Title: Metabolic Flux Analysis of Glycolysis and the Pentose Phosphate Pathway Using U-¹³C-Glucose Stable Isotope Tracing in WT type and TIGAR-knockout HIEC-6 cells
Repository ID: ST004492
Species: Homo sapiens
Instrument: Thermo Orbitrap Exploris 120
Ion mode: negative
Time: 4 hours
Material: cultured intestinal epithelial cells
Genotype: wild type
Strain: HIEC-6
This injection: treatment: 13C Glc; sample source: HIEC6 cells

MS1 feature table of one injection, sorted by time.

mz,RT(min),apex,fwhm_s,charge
209.077,3.93,1.3e6,2,-
447.176,3.93,9.3e5,2,-
353.032,3.93,6.0e5,4,-
216.854,3.93,5.5e5,5,-
108.029,3.93,5.1e5,5,-
364.964,3.93,3.2e5,5,-
567.086,3.93,3.1e5,4,-
392.982,3.93,3.1e5,3,-
1033.307,3.93,2.8e5,4,-
572.077,3.93,2.6e5,4,-
516.146,3.93,2.5e5,4,-
504.050,3.93,2.5e5,2,-
706.173,3.93,2.3e5,2,-
1012.328,3.93,1.9e5,3,-
173.093,3.93,1.7e5,2,-
388.969,3.93,1.6e5,2,-
451.009,3.93,1.4e5,2,-
165.051,3.94,5.6e5,2,-
159.939,3.94,3.8e5,6,-
112.986,3.94,2.6e5,4,-
1017.333,3.94,1.9e5,3,-
328.988,3.94,1.9e5,2,-
579.175,3.94,1.8e5,2,-
300.944,3.94,3.5e5,4,-
302.941,3.94,1.9e5,2,-
105.019,3.94,1.7e5,4,-
611.123,3.94,1.6e5,1,-
190.859,3.95,5.2e5,2,-
117.929,3.95,3.7e5,2,-
620.234,3.95,3.4e5,2,-
436.033,3.95,2.5e5,2,-
192.856,3.95,2.3e5,2,-
309.002,3.95,2.3e5,2,-
343.035,3.95,2.3e5,2,-
571.105,3.95,2.0e5,2,-
153.869,3.95,1.4e5,2,-
135.895,3.95,1.3e6,2,-
322.069,3.95,1.3e6,2,1
144.866,3.95,5.0e5,2,-
146.863,3.95,3.3e5,2,-
